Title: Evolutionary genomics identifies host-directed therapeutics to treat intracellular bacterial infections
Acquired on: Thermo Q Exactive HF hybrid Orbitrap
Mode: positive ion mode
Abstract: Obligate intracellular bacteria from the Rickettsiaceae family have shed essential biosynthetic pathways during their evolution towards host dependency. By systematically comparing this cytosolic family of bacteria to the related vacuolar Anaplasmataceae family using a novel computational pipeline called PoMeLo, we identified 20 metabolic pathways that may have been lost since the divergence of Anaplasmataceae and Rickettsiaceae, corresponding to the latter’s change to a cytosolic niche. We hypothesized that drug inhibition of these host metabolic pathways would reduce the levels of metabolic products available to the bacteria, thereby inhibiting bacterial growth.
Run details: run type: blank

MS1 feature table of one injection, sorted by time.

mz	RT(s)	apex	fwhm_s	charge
190.9118	415	1.1e5	4	-
282.8159	415	1.0e5	3	-
208.8839	415	9.1e4	3	-
351.0990	415	8.5e4	4	-
112.8957	415	1.0e6	3	-
305.1479	415	7.6e5	3	1
79.9897	415	2.8e5	7	-
274.8731	415	2.2e5	3	-
124.9226	415	1.9e5	3	-
203.2132	415	1.8e5	3	-
264.8444	415	1.3e5	4	-
342.7873	415	1.2e5	4	-
436.7775	415	1.1e5	2	-
234.1254	415	1.1e5	5	-
354.8147	415	9.4e4	4	-
358.8341	415	9.3e4	3	-
344.7850	415	8.5e4	4	-
139.9147	415	9.2e4	6	-
114.8927	416	2.8e5	5	-
174.8958	416	1.7e5	6	-
214.0297	416	1.5e5	10	-
95.0491	417	4.4e5	67	-
96.9218	418	1.0e5	11	-
132.1019	418	9.7e5	8	-
197.1675	418	1.0e5	12	-
174.9532	420	2.0e5	17	-
72.0444	420	1.1e5	3	-
196.1556	420	1.1e5	12	-
154.9901	420	9.5e4	19	-
100.0757	420	1.5e6	6	-
107.0896	420	1.3e6	3	1
172.9563	420	6.7e5	21	-
93.0738	420	6.3e5	25	1
119.0815	420	3.2e5	4	-
70.0652	420	2.5e5	8	-
144.1018	421	4.5e5	4	1
196.1778	421	2.2e5	13	-
131.9298	422	1.2e5	12	-
232.9680	422	8.9e4	3	-
64.0159	423	5.0e5	7	-
175.1076	423	2.4e5	3	-
139.9878	423	1.3e5	27	-
351.2639	424	1.3e5	5	1
259.1475	425	9.3e4	69	-
328.9150	425	1.7e5	25	-
214.0799	425	5.1e5	10	-
100.0757	426	1.5e6	5	-
318.8863	426	1.6e5	10	-
213.9826	426	1.5e5	10	-
183.9888	426	1.4e5	27	-
287.8885	426	1.3e5	12	-
428.2041	426	1.2e5	2	-
199.9172	426	8.1e4	16	-
206.1356	426	1.1e6	3	-
102.1277	426	6.3e5	20	-
85.0284	426	2.6e5	3	-
208.1392	426	1.7e5	3	-
214.1479	426	1.6e5	22	-
223.9880	426	1.4e5	27	-
204.1231	426	1.4e5	3	-
186.9808	426	1.3e5	33	-
77.0390	427	3.3e5	54	-
159.9691	427	2.0e5	27	-
214.0330	427	1.8e5	15	-
122.0811	428	6.8e5	9	-
121.1050	428	8.9e5	1	-
214.0990	428	4.7e5	21	-
132.1019	429	8.9e5	5	1
122.0811	429	6.9e5	5	-
89.0709	429	6.2e5	9	-
241.1119	429	4.8e5	3	-
264.1001	429	3.3e5	4	-
337.0636	429	1.4e5	3	-
332.0140	429	1.0e5	3	-
72.0444	429	3.9e5	10	-
286.0820	429	1.4e5	3	-
364.0249	429	8.6e4	2	-
100.0757	430	1.4e6	5	-
64.0159	430	7.2e5	7	-
113.1073	430	2.0e5	5	-
140.0681	430	1.9e5	3	-
112.0505	430	8.2e4	20	-
225.1170	430	1.1e6	3	1
90.9766	430	2.4e5	6	-
223.0747	430	1.6e5	3	-
176.1392	430	1.2e5	4	-
126.0549	430	1.1e5	19	-
142.0038	430	1.1e5	11	-
224.1106	430	8.1e4	4	-
74.0600	431	4.9e5	32	-
100.0757	432	1.3e6	4	-
93.0738	432	5.2e5	10	-
115.0866	432	4.9e5	3	-
214.1086	432	2.0e5	29	-
196.1549	432	9.7e4	2	-
197.1671	432	8.6e4	5	-
194.1175	432	8.8e5	4	-
64.0159	432	8.4e5	2	-
89.0709	432	7.4e5	3	-
119.1116	432	1.8e5	2	-
97.9687	432	1.1e5	8	-
121.1242	432	1.1e5	2	-
103.0865	432	1.0e5	27	-
122.1304	433	8.2e4	2	-
214.1444	433	1.7e5	6	-
355.8760	433	9.6e4	32	-
100.0756	435	1.3e6	1	-
118.0611	436	2.3e5	2	-
236.9383	436	1.4e5	31	-
214.0701	436	1.6e5	14	-
136.0617	437	1.1e6	41	-
135.1015	437	6.7e5	3	-
118.1226	437	2.3e5	42	-
89.0709	438	8.7e5	5	-
72.0808	438	3.8e5	24	-
209.9458	438	2.7e5	36	-
193.9299	439	8.2e4	37	-
100.0757	439	1.5e6	8	-
88.0757	439	8.8e5	7	-
128.0705	439	1.0e5	24	-
197.1675	439	8.5e4	10	-
64.0159	440	1.1e6	6	-
74.0600	440	5.2e5	18	-
117.1022	440	5.0e5	3	-
182.1024	440	1.3e5	4	-
187.0576	440	1.1e6	4	1
97.9687	440	1.2e5	20	-
91.0502	440	8.4e4	4	-
176.0916	441	8.5e4	3	-
64.0159	442	1.2e6	7	-
89.0709	442	1.0e6	8	-
177.1393	442	1.2e5	3	-
102.1277	442	5.1e5	17	-
258.0329	442	9.8e4	5	-
131.1178	443	5.1e5	1	-
75.0998	443	1.3e5	67	-
112.1030	443	2.1e5	4	-
141.0819	443	6.5e5	4	1
157.1022	443	3.8e5	5	-
141.0737	443	1.7e5	3	-
280.0151	443	1.0e5	5	-
138.0549	444	3.8e5	3	-
214.1119	444	1.0e5	6	-
226.1232	445	2.3e5	4	1
202.0721	445	1.6e5	4	-
235.1808	445	1.3e5	3	-
100.0757	446	1.2e6	13	-
253.9649	446	9.4e4	22	-
214.1228	446	1.2e5	5	-
234.9562	446	2.2e5	36	-
128.0705	447	8.2e4	5	-
88.0757	448	9.8e5	10	-
95.0604	448	9.8e4	25	-
214.1051	449	1.7e5	7	-
214.0669	449	1.1e5	2	-
90.9766	450	6.2e5	7	-
64.0159	451	1.4e6	7	-
130.1590	451	6.9e5	39	-
72.0444	451	6.2e5	19	-
90.0913	451	1.4e5	21	-
167.0897	451	5.6e5	3	1
107.0896	451	1.3e5	17	-
156.9541	452	1.3e5	2	-
212.9387	452	8.9e4	14	-
89.0709	453	1.1e6	12	-
428.0366	453	1.5e5	15	-
529.9845	453	9.4e4	10	-
450.0184	453	8.5e4	10	-
261.9173	453	1.6e5	23	-
122.0811	453	1.2e6	23	1
88.0757	453	1.0e6	8	-
167.1073	453	2.0e5	4	-
508.0029	453	1.6e5	18	-
80.9478	453	1.6e5	23	-
62.0602	454	1.1e5	10	-
152.1303	455	5.3e5	3	1
146.0923	455	9.8e5	3	1
114.0913	455	4.2e5	3	-
141.0658	455	1.9e5	4	-
149.1112	455	1.9e5	4	-
151.1209	455	1.6e5	3	-
214.0295	455	1.1e5	8	-
241.1118	456	1.3e5	3	-
263.8994	456	8.7e4	26	-
72.0444	457	5.4e5	3	-
139.0977	457	1.4e5	10	-
262.9069	457	1.0e5	8	-
142.9480	458	7.0e5	16	-
80.9478	458	1.9e5	4	-
162.9069	458	1.1e5	15	-
107.9668	458	1.0e5	13	-
310.8600	458	8.4e4	8	-
381.8690	458	9.0e4	15	-
164.9299	459	7.5e5	4	-
304.8940	459	4.3e5	5	-
160.1079	459	1.7e5	3	-
109.0760	459	1.1e5	26	-
136.0756	459	1.1e5	29	-
236.9065	459	8.4e4	12	-
129.1386	459	4.3e5	8	1
216.9225	459	3.5e5	4	-
232.9173	459	2.4e5	5	-
125.0709	459	1.7e5	47	-
218.9196	459	1.1e5	5	-
242.9254	459	8.7e4	6	-
158.9640	459	1.4e6	2	-
130.1590	459	6.4e5	22	-
97.0760	459	1.2e5	46	-
182.0897	459	1.2e5	3	-
88.0757	460	8.7e5	14	-
204.2202	460	1.1e5	7	-
214.0328	460	1.6e5	11	-
508.8563	460	1.4e5	12	-
352.8973	460	1.1e5	4	-
488.8720	460	8.1e4	11	-
165.1216	461	1.3e5	6	-
420.8845	461	1.3e5	6	-
95.0604	461	9.5e4	14	-
170.1002	461	4.1e5	10	-
165.1388	461	1.6e5	8	-
450.9946	461	1.3e5	10	-
111.0916	461	1.0e5	24	-
374.0623	461	1.0e5	11	-
306.0750	462	1.4e5	11	-
436.8794	462	1.3e5	11	-
510.0372	462	1.2e5	4	-
442.0498	462	1.0e5	7	-
80.1310	462	8.9e5	5	-
125.1301	462	1.4e5	9	-
540.8890	462	8.9e4	11	-
72.0808	463	4.1e5	30	-
128.0681	463	1.2e5	11	-
228.9555	463	1.1e5	7	-
383.0071	463	1.3e5	11	-
608.8761	463	1.3e5	8	-
157.0834	463	1.1e5	9	-
224.1280	463	1.0e5	11	-
184.0943	463	9.2e4	5	-
277.0980	463	8.9e4	6	-
205.0683	463	8.3e4	9	-
702.8631	464	6.8e5	6	-
105.0423	464	2.7e5	5	-
218.1512	464	2.2e5	11	-
431.9171	464	1.6e5	8	-
567.8918	464	1.1e5	7	-
872.8299	464	1.1e5	3	-
498.9010	464	1.5e6	8	1
634.8757	464	7.7e5	6	1
187.1131	464	5.4e5	5	-
804.8436	464	1.7e5	5	-
185.1145	464	1.6e5	10	-
363.9296	464	1.5e5	8	1
600.8818	464	1.3e5	3	-
295.9422	464	1.2e5	7	-
770.8504	464	4.6e5	5	1
838.8379	464	3.7e5	6	1
566.8883	465	1.1e6	7	-
140.0681	465	2.2e5	8	-
65.0192	465	2.1e5	6	-
167.1351	465	1.8e5	8	-
214.0299	465	1.4e5	5	-
139.0477	465	9.6e4	9	-
165.1396	465	2.2e5	7	-
736.8567	465	2.1e5	4	-
668.8694	465	1.8e5	5	-
144.1018	465	1.3e5	7	-
164.1250	465	1.2e5	9	-
147.1206	466	1.2e5	5	-
166.1282	466	1.1e5	9	-
116.0706	466	9.7e5	19	1
236.0713	466	6.0e5	11	1
102.1277	466	5.3e5	8	-
214.1459	466	1.7e5	3	-
143.0815	466	1.1e5	8	-
136.0617	467	4.0e5	4	-
644.8307	467	1.0e5	5	-
504.8667	467	9.9e4	11	-
368.8922	467	1.3e5	7	-
518.9819	467	1.1e5	9	-
301.9655	467	9.5e4	8	-
214.0799	468	5.4e5	10	-
315.0197	468	1.5e5	11	-
165.9909	468	1.4e5	8	-
93.0738	468	6.0e5	30	-
243.9417	468	9.7e4	9	-
77.0390	469	3.6e5	6	-
106.0862	469	8.8e5	3	-
155.0865	469	8.5e5	5	-
178.0747	469	6.1e5	5	-
372.8815	469	2.8e5	7	-
214.1488	469	1.7e5	7	-
165.1422	469	1.0e5	7	-
197.1672	469	9.6e4	8	-
184.0579	469	6.3e5	15	-
232.9173	469	2.4e5	7	-
196.1611	469	2.2e5	3	-
179.0451	469	2.2e5	13	-
440.8688	469	2.1e5	13	-
300.9046	469	2.0e5	8	-
247.0325	469	1.9e5	5	-
133.9824	469	9.7e4	3	-
100.0756	470	1.6e6	4	-
214.0702	470	1.8e5	22	-
102.1277	471	6.2e5	5	-
196.1550	471	1.0e5	5	-
164.9299	471	8.1e5	5	-
104.0705	471	5.5e5	3	-
304.8940	471	4.8e5	7	-
236.9064	471	1.2e5	5	-
142.9480	472	8.2e5	11	-
262.9068	472	1.9e5	5	-
80.9478	472	1.5e5	6	-
277.9100	472	9.4e4	5	-
93.0738	472	5.7e5	6	-
209.9457	472	2.1e5	11	-
310.8599	472	1.4e5	3	-
107.9668	472	1.2e5	4	-
294.8652	472	1.1e5	4	-
97.0396	472	9.0e4	18	-
162.9069	472	9.4e4	5	-
214.0295	473	1.8e5	8	-
64.0159	473	7.1e5	11	-
214.0989	473	5.6e5	7	-
196.1778	473	2.4e5	17	-
148.0967	473	2.1e5	4	-
80.1310	473	9.0e4	2	-
144.0629	474	2.2e5	5	-
214.1086	474	1.6e5	4	-
243.9878	474	3.3e5	5	-
395.0508	474	1.4e5	2	-
311.9748	474	9.6e4	4	-
167.0896	475	8.6e5	3	-
114.0913	475	8.2e5	21	-
102.1277	475	7.3e5	9	-
222.0058	475	5.2e5	4	-
273.9771	475	2.5e5	4	-
295.9590	475	1.4e5	4	-
217.1069	475	1.3e5	22	-
393.9359	475	1.2e5	5	-
224.0059	475	8.6e4	3	-
166.0832	475	8.5e4	2	-
211.9768	475	8.5e4	3	-
61.0398	475	4.6e5	11	-
127.0502	475	2.2e5	3	-
122.1071	475	1.4e5	4	-
95.0491	475	4.7e5	19	-
196.1589	475	2.1e5	22	-
105.0446	475	9.8e4	5	-
228.2319	475	8.6e4	10	-
134.0811	476	2.0e5	15	-
104.0706	476	1.3e6	3	-
97.9688	476	1.4e5	13	-
128.1070	476	8.9e4	23	-
95.0491	477	5.9e5	6	-
77.0390	477	4.5e5	14	-
105.0448	477	1.2e5	1	-
214.0669	477	1.0e5	10	-
214.0329	477	2.1e5	8	-
60.0639	477	1.4e5	13	-
116.0818	477	9.0e4	8	-
261.9173	478	2.2e5	9	-
196.1554	478	1.1e5	8	-
136.0617	478	8.3e5	13	1
234.9563	478	4.7e5	8	-
196.1800	478	2.3e5	27	-
186.9808	478	1.5e5	12	-
144.0656	478	1.0e5	4	-
328.9151	478	9.9e4	9	-
251.8885	478	8.3e4	3	-
196.1611	479	2.2e5	6	1
138.9952	479	2.2e5	12	-
211.1328	479	1.6e5	19	-
193.9298	479	1.5e5	10	-
135.1015	479	8.5e5	48	-
184.9854	479	2.9e5	13	-
247.1402	479	2.2e5	3	-
154.9901	479	1.3e5	7	-
139.9878	479	1.3e5	12	-
161.0920	480	2.3e5	5	-
412.9839	480	2.3e5	3	-
293.0250	480	6.9e5	3	-
344.1849	480	1.5e5	2	-
334.0515	480	1.5e5	3	-
206.1435	480	9.4e4	2	-
499.1865	481	1.0e6	2	1
207.1500	481	9.7e5	3	1
284.1636	481	7.7e5	3	1
283.1432	481	7.3e5	2	-
277.0617	481	4.7e5	3	-
283.0697	481	4.1e5	3	-
531.1236	481	3.3e5	3	1
737.2854	481	2.2e5	2	-
361.0122	481	1.9e5	3	-
297.1588	481	1.5e5	2	-
334.0283	481	1.2e5	3	-
170.0964	481	1.1e5	13	-
183.9886	481	1.1e5	13	-
598.2774	481	1.0e5	2	-
391.0018	481	2.7e5	3	-
89.0709	481	2.0e5	15	-
